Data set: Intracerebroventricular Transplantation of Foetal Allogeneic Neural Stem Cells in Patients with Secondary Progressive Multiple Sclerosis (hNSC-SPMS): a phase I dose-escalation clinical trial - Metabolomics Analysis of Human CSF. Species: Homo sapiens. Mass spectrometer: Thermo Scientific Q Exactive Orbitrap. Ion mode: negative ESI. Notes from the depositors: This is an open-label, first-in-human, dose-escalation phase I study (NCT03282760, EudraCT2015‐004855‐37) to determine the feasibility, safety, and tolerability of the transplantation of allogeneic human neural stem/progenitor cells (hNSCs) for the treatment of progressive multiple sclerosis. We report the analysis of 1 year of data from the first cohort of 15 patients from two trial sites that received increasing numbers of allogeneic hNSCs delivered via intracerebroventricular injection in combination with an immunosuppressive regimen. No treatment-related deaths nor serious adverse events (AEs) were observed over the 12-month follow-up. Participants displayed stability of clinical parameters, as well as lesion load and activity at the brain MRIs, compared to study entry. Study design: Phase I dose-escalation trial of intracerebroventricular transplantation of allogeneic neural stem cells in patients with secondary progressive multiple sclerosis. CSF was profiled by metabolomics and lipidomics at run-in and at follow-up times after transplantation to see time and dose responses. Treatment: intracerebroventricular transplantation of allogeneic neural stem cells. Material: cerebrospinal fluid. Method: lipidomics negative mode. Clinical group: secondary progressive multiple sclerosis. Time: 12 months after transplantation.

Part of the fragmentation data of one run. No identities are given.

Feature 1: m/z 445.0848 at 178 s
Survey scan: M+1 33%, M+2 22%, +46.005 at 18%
89.0414/100;163.0603/3;282.9949/15;339.0028/9;355.0348/45;357.0135/7;445.0844/43

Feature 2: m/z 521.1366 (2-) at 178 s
59.0124/10;89.0414/54;266.9651/4;281.0151/6;282.9952/20;299.0276/4;340.9829/100;342.9620/10;371.0654/22;398.9690/15;415.0008/24;431.0328/44;449.0448/6;505.0516/9

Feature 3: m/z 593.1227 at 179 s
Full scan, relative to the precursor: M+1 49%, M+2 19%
89.0413/100;97.1332/12;194.8958/12;210.7507/13;340.9822/15;414.9997/15;582.8822/15;593.1241/48

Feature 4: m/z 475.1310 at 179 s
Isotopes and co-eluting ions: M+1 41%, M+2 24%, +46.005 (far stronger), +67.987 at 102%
59.9737/31;89.0414/100;91.0584/28;179.1346/31;201.1642/30;378.4182/31;385.0808/77;390.2248/43;462.1520/31

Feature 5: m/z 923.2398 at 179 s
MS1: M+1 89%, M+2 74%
89.0415/44;183.2317/9;241.1352/7;281.0164/22;282.9964/9;299.0255/12;371.0661/100;445.0879/11;461.1148/38;506.1025/7;742.4541/10

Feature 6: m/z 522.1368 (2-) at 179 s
59.0122/9;89.0414/62;90.0408/7;282.9954/13;283.9960/15;340.9829/60;341.9831/100;342.9612/7;372.0671/14;399.9714/17;416.0024/28;431.0329/10;432.0334/55;506.0533/9

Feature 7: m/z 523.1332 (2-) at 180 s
89.0414/58;91.0382/6;282.9947/7;284.9932/16;340.9816/34;341.9831/23;342.9810/100;344.9622/7;373.0633/11;400.9658/15;416.9986/28;433.0309/52;451.0436/7;507.0489/12

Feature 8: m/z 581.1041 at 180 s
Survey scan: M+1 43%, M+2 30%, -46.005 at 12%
89.0413/36;196.0353/6;204.0874/7;282.9948/18;288.8708/7;340.9828/88;342.9622/10;347.1568/8;398.9708/12;415.0028/18;431.0331/42;449.0375/7;490.9992/51;521.0829/100

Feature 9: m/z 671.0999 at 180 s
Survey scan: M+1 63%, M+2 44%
490.9996/100

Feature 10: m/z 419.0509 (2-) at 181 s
51.4063/12;59.0124/100;93.3014/15;106.1007/12;110.8510/15;121.2533/13;171.5151/12;217.1546/12;268.9435/29;286.9536/24;304.9640/51;377.0037/47;387.1189/15;419.0512/30

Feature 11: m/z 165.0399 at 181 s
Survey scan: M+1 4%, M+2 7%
74.9893/7;91.0206/4;92.9999/5;149.0085/100;165.0399/15

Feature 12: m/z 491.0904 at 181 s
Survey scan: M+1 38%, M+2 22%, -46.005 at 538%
55.9992/7;63.8922/8;89.0412/15;268.9433/76;310.9914/12;333.2764/12;342.9626/88;358.9930/67;377.0037/24;398.9720/12;401.0423/13;433.0147/15;449.0427/100;491.0912/56

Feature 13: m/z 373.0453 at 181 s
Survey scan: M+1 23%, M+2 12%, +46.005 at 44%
88.0135/9;89.0415/27;91.0207/85;116.8371/9;208.9758/11;225.0067/44;282.9949/100;316.9240/9;344.9622/9;357.0139/85;358.9987/16;373.0464/29

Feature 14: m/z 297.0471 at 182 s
74.9893/4;149.0085/82;223.0285/6;264.9843/49;281.0155/27;282.9976/5;297.0473/100

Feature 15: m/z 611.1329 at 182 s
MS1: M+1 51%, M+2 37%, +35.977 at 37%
89.0414/29;282.9950/8;340.9831/67;342.9604/6;398.9677/11;415.0013/16;431.0334/36;449.0426/6;505.0492/4;521.0833/100

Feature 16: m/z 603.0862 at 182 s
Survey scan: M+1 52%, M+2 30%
62.9220/28;89.0413/37;173.9023/33;302.1978/46;340.9831/81;406.9697/34;415.0018/55;431.0289/52;521.0832/100

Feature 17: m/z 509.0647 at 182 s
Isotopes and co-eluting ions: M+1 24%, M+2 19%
98.0508/12;173.2168/13;265.8274/11;268.9439/35;299.3707/15;310.0404/11;342.9621/43;349.9317/11;358.9939/35;377.0074/14;447.2921/13;449.0439/100

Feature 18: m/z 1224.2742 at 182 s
89.0414/8;109.0790/5;282.9959/7;316.3321/5;340.9844/23;341.9835/10;414.9991/7;431.0324/18;432.0338/10;485.3183/6;521.0831/100;522.0839/55

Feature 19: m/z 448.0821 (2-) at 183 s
58.8099/14;70.8790/15;84.0586/15;89.0414/100;90.0411/20;123.5539/15;130.1083/16;212.0383/15;249.4961/15;358.0333/21;448.0832/45

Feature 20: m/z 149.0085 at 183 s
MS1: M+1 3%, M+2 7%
59.9658/1;74.9893/8;93.0000/6;118.9621/1;149.0085/100

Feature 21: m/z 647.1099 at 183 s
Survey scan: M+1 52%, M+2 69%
89.0416/15;107.9071/14;159.1906/14;340.9819/32;431.0298/20;482.3332/13;521.0833/100;521.8912/14

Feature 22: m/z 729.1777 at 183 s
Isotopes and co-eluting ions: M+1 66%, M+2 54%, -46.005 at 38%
91.0207/91;165.0396/100;209.7893/59;223.0284/85;258.8006/55;605.6862/60

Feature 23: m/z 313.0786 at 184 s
74.9893/12;91.0207/100;92.9999/13

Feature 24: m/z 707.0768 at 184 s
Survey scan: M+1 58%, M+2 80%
84.0676/7;149.1849/7;221.8551/7;490.9992/100

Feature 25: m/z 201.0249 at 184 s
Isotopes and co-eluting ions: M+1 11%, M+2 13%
59.0124/100;157.0345/5;159.0137/6;201.0250/10

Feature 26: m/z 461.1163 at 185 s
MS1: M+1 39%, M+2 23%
89.0414/83;281.0158/27;282.9967/7;339.0034/16;355.0335/6;357.0141/4;371.0659/100;445.0860/11;461.1175/4

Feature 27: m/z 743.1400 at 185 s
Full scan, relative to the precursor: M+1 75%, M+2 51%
73.9189/8;89.0414/87;119.0023/9;250.0094/9;255.7172/11;266.2350/11;491.0015/100;563.0421/28;653.0919/32

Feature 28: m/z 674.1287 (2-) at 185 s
61.9869/100;79.6292/6;81.9593/8;92.1540/13;93.4287/8;135.5409/7;222.1526/7;261.8841/7;302.9632/7;400.3105/7;491.0025/13;491.9997/32;493.0003/54;493.9977/98

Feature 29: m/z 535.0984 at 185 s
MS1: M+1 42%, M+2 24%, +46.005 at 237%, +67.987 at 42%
89.0415/100;213.1833/17;330.8398/16;340.9830/18;441.0066/15;535.0972/29

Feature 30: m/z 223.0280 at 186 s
74.9893/5;93.0000/2;149.0084/3;206.9968/2;223.0280/100

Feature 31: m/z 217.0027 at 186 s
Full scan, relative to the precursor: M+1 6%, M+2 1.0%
59.0124/100;132.9805/4;174.9916/44;217.0027/14

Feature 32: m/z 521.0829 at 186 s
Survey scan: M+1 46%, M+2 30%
59.0123/4;89.0414/50;282.9953/17;340.9410/5;340.9827/100;342.9621/9;371.0682/7;398.9688/14;415.0011/24;431.0327/51;432.3477/3;449.0422/7;505.0535/6;521.0833/74

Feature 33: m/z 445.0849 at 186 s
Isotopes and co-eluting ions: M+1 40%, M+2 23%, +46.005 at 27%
55.9836/4;89.0414/100;282.9947/9;339.0024/6;355.0363/35;407.7285/4;445.0867/35

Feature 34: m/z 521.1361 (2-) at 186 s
59.0123/3;89.0414/48;149.0081/4;266.9639/4;282.9943/16;340.9825/100;342.9617/11;357.0136/4;371.0654/10;398.9698/15;415.0012/21;431.0327/42;449.0433/7;505.0531/7

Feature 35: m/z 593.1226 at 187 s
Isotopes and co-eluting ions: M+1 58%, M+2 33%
89.0414/100;163.0622/5;205.1583/4;223.0283/3;282.9962/6;340.9825/22;413.0220/7;415.0013/14;425.2859/4;431.0344/11;475.3870/3;593.1258/33

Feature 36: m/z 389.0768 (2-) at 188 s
59.0124/77;67.3980/9;83.8507/9;121.4732/8;149.0084/12;151.0052/9;158.7775/8;165.0398/14;167.0357/10;195.4032/9;208.9764/32;222.7720/10;282.9948/86;299.0269/100

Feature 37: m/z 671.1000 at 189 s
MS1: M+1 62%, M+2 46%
490.9999/100

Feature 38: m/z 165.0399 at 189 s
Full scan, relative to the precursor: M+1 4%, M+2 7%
74.9892/6;91.0207/4;93.0000/6;149.0085/100;165.0399/16

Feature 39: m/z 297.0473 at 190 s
55.9789/4;90.8717/4;149.0083/67;168.0841/5;223.0279/5;264.9849/40;281.0167/23;297.0472/100

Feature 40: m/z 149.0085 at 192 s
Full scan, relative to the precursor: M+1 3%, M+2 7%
54.9877/1;59.9663/1;65.0130/2;65.9970/1;74.9892/5;86.8850/1;92.9998/8;149.0085/100

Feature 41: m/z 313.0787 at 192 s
74.9893/13;91.0206/100;92.9999/15;223.0273/4

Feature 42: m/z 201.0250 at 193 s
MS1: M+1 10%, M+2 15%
59.0124/100;157.0345/7;159.0137/7;201.0248/13

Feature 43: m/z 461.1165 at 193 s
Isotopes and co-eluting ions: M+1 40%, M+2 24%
89.0414/85;264.9845/4;281.0156/29;282.9947/7;339.0035/18;355.0344/8;371.0660/100;445.0847/10;461.1182/3

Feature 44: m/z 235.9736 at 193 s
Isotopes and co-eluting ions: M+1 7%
59.0124/100;60.8992/3;115.1167/4;191.9834/6

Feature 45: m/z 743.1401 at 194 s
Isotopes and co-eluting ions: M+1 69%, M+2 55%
89.0414/79;129.1600/3;163.0611/4;223.0293/5;490.9998/100;547.0033/5;563.0415/23;565.0229/7;605.4905/4;621.1479/4;653.0895/30

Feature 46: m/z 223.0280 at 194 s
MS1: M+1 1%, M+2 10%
74.9893/4;92.9999/3;149.0086/4;206.9967/2;223.0279/100

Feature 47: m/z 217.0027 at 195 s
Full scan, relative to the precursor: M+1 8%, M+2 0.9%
59.0124/100;132.9808/3;174.9916/42;217.0030/16

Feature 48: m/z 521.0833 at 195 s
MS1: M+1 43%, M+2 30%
57.9965/22;59.0125/24;80.0492/25;89.0414/100;210.9587/29;218.0344/35;340.9832/92;356.8305/24;371.0669/79;521.0875/75

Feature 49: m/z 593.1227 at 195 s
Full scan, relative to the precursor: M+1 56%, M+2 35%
89.0414/100;163.0612/7;223.0286/4;226.7690/3;319.2376/3;340.9809/20;403.6890/3;413.0277/5;415.0037/10;431.0344/11;593.1263/28

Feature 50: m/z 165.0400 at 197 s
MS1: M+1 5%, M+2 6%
74.9893/5;91.0206/4;92.9999/7;149.0085/100;165.0400/15

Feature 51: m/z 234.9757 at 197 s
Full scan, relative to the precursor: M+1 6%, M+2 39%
59.0124/100;92.8952/3;175.9626/3;207.9519/9;221.1688/3

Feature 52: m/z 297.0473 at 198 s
149.0082/86;188.1474/9;264.9847/66;266.9695/10;281.0173/33;297.0472/100

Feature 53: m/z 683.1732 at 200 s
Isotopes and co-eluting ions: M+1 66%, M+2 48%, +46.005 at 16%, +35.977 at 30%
61.9320/15;67.9528/12;89.0414/100;123.0070/14;131.8949/14;222.1094/17;414.9984/25;563.9107/17;593.1244/63

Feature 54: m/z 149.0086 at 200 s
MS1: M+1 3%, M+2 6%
53.0155/1;65.0131/3;74.9894/5;92.9999/6;131.0598/2;149.0085/100

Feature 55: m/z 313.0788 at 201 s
74.9892/10;91.0207/100;93.0000/12;223.0286/4

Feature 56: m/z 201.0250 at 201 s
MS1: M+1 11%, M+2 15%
59.0124/100;157.0344/5;159.0138/6;201.0248/12

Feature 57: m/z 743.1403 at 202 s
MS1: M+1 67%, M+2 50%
89.0414/67;223.0288/8;282.9062/7;350.1198/8;491.0009/100;563.0435/16;565.0147/14;593.1376/9;653.0907/38

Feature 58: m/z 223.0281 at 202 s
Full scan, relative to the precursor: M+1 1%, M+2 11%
59.0125/1;74.9893/4;93.0000/3;149.0084/3;150.9882/1;180.9650/1;194.9807/1;206.9966/2;223.0279/100

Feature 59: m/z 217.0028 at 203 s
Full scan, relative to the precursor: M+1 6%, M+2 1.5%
59.0124/100;132.9812/4;174.9916/44;217.0026/15

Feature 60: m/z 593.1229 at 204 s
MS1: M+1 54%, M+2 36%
59.0126/13;60.9422/11;89.0415/100;150.0821/13;219.2389/14;340.9839/25;415.0038/22;593.1218/36

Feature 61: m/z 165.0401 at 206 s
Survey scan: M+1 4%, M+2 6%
74.9893/6;91.0206/4;92.9999/6;149.0085/100;165.0399/16

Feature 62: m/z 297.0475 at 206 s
126.9011/10;149.0087/77;226.9268/11;264.9847/32;267.1273/12;281.0154/21;297.0472/100

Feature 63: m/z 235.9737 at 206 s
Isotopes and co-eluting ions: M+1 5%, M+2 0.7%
59.0124/100;191.9830/6

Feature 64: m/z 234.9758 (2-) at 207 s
59.0124/100;148.9381/4;207.9527/4

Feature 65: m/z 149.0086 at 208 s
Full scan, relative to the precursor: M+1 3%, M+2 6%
65.0129/4;65.9970/5;74.9892/7;75.9244/2;92.9998/9;149.0085/100

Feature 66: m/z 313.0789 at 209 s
74.9893/11;91.0207/100;93.0001/13;223.0285/5

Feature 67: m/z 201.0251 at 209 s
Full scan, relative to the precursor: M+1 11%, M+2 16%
59.0124/100;157.0345/5;159.0140/5;201.0248/12

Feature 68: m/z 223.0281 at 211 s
59.0122/1;61.9869/1;74.9893/4;92.9999/4;149.0084/4;180.9642/1;206.9970/2;223.0279/100

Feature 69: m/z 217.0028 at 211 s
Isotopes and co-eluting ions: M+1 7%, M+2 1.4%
59.0124/100;174.9915/44;217.0026/17

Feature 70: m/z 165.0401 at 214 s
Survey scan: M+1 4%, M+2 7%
74.9893/5;91.0206/4;92.9999/6;149.0085/100;165.0400/16

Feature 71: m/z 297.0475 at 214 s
149.0089/64;264.9843/32;281.0151/21;297.0468/100

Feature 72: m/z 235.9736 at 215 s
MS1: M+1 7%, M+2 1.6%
59.0124/100;191.9839/6;208.9506/4

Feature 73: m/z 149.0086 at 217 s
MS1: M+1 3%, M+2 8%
65.0130/5;65.9970/7;74.9894/5;93.0001/7;149.0086/100

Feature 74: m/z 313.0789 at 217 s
74.9893/8;91.0207/100;92.9999/14;223.0276/5

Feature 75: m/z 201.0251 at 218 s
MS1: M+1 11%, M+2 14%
59.0124/100;157.0346/4;159.0139/7;201.0249/13

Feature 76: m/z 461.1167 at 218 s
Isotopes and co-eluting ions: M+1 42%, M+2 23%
89.0414/83;264.9851/4;281.0160/28;282.9940/7;339.0042/15;355.0348/6;357.0141/4;371.0661/100;445.0847/10

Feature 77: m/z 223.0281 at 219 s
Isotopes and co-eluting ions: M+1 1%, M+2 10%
59.0125/1;61.9869/1;74.9893/4;92.9999/3;149.0084/4;194.9815/1;206.9967/2;223.0280/100

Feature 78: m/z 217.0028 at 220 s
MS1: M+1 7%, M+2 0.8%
59.0124/100;174.9917/40;217.0026/18

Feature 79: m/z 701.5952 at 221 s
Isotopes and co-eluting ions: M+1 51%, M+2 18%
57.0505/18;59.0124/100;94.9141/26;189.2148/25;189.8179/30;219.9241/27;387.2771/24;641.5781/54

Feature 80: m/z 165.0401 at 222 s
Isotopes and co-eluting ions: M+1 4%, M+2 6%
74.9893/5;91.0205/4;93.0000/7;149.0085/100;165.0399/16

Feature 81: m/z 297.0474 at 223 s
75.9964/21;149.0087/95;193.2181/20;264.9848/62;281.0138/32;297.0470/100

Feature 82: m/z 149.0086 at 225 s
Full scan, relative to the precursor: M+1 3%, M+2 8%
65.0130/5;65.9970/6;74.9892/5;92.9999/5;149.0085/100

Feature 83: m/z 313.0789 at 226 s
74.9893/12;91.0207/100;93.0000/16;223.0282/5;297.0485/4

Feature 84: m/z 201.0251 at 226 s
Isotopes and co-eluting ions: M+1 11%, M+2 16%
59.0124/100;157.0345/5;159.0139/7;201.0250/12

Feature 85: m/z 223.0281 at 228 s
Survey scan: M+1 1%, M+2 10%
59.0123/1;61.9869/1;74.9893/4;92.9998/5;149.0086/4;206.9964/2;223.0279/100

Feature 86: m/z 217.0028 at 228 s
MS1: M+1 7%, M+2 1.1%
59.0124/100;132.9808/3;174.9915/42;217.0024/14

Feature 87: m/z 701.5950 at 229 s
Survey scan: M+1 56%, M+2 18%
59.0124/100;63.9281/12;123.9380/15;162.8623/13;216.0237/12;334.8129/14;387.2753/26;401.1387/15;544.1177/15;635.5195/16;641.5740/61

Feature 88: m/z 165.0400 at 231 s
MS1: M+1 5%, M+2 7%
74.9892/5;91.0207/4;93.0000/7;149.0085/100;165.0400/14

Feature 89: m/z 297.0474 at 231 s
72.9006/15;149.0086/70;264.9850/24;281.0148/21;297.0484/100

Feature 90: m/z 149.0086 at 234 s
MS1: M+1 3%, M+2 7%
65.0131/8;65.9970/7;74.9895/4;93.0004/4;105.9091/3;142.8656/3;149.0085/100

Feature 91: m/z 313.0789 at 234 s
74.9893/8;91.0207/100;93.0000/12;223.0281/6
